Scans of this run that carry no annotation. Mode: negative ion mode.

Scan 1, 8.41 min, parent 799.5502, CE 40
intense, >40%:
799.5540 / 305.2494 / 283.2631 / 78.9575
moderate, 10-40%:
659.4979 / 349.9109 / 159.8708 / 116.9468 / 80.9302 / 80.9159

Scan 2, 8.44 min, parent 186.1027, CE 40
intense, >40%:
186.1029
moderate, 10-40%:
170.0713
faint, <10%:
166.9916 / 158.8918 / 145.0759 / 142.8971 / 116.9942 / 99.9242 / 92.9947 / 79.1098

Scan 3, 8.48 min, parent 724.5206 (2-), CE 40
intense, >40%:
724.5214 / 304.2360
moderate, 10-40%:
305.2386 / 303.2330
faint, <10%:
1334.4727 / 1117.0072 / 1083.7314 / 1012.8563 / 486.1999 / 438.2919 / 437.2872 / 436.2842 / 418.2708 / 365.7612 / 308.7506 / 299.7038 / 260.2472 / 259.2408 / 215.6315 / 196.0376 / 152.9937 / 147.5005 / 140.0103 / 132.8748 / 128.4450

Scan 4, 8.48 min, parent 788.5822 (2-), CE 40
intense, >40%:
728.5609 / 279.2329
moderate, 10-40%:
255.2334
faint, <10%:
466.3324 / 327.2345 / 281.2478 / 280.2364

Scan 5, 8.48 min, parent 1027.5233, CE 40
intense, >40%:
193.9259 / 149.9360 / 91.9299 / 90.9319
moderate, 10-40%:
192.9288 / 109.9404 / 108.9329 / 107.9250 / 93.9454 / 90.9223 / 89.9240
faint, <10%:
505.4841 / 166.0954

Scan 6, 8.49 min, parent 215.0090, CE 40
intense, >40%:
215.0102
moderate, 10-40%:
166.9916
faint, <10%:
195.0053 / 194.9869 / 175.0006 / 171.1022 / 147.0050 / 144.0077 / 130.9934 / 128.9946 / 126.9982 / 125.0957 / 116.9944

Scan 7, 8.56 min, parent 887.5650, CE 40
intense, >40%:
887.5605 / 78.9575
moderate, 10-40%:
552.8885 / 522.1479 / 357.6544 / 305.2495 / 283.2640 / 241.0138 / 203.1981 / 152.9932 / 123.9242 / 79.9480

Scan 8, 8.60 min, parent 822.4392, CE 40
intense, >40%:
822.4385 / 196.8942 / 78.9575
moderate, 10-40%:
804.4255 / 762.3957 / 732.0580 / 456.3632 / 375.2317 / 239.2393 / 191.9170 / 180.8993 / 179.8915 / 141.9600 / 134.9845 / 115.9199 / 99.9245
faint, <10%:
128.8316 / 90.1002

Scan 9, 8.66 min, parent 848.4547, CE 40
intense, >40%:
848.4565 / 78.9574
moderate, 10-40%:
830.4473 / 788.4123 / 643.0859 / 633.9799 / 502.2009 / 498.4995 / 375.2295 / 327.2355 / 251.7914 / 239.2392 / 196.8941 / 179.8915 / 115.9193 / 99.9243
faint, <10%:
475.8064 / 363.0714 / 275.7072 / 141.9593 / 111.8602

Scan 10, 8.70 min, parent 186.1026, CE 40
intense, >40%:
186.1029
moderate, 10-40%:
170.0714
faint, <10%:
158.8924 / 145.0763 / 118.9866 / 116.9943 / 70.0573

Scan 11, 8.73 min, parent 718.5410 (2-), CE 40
intense, >40%:
255.2332
moderate, 10-40%:
718.5414

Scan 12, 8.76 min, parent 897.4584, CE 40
intense, >40%:
539.2083 / 78.9575
moderate, 10-40%:
805.4526 / 511.2093 / 187.8912
faint, <10%:
565.2222 / 495.2196 / 383.0030 / 245.9274 / 214.9402 / 139.9071 / 64.8869

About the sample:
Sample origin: Mus musculus
Mass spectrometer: Thermo Q Exactive Plus Orbitrap
Time: 2 weeks post-surgery
Method: negative ion mode, reversed phase C18
Material: heart
Treatment: sham surgery (control)
Genotype: Fgf21 floxed control (wild type)
Data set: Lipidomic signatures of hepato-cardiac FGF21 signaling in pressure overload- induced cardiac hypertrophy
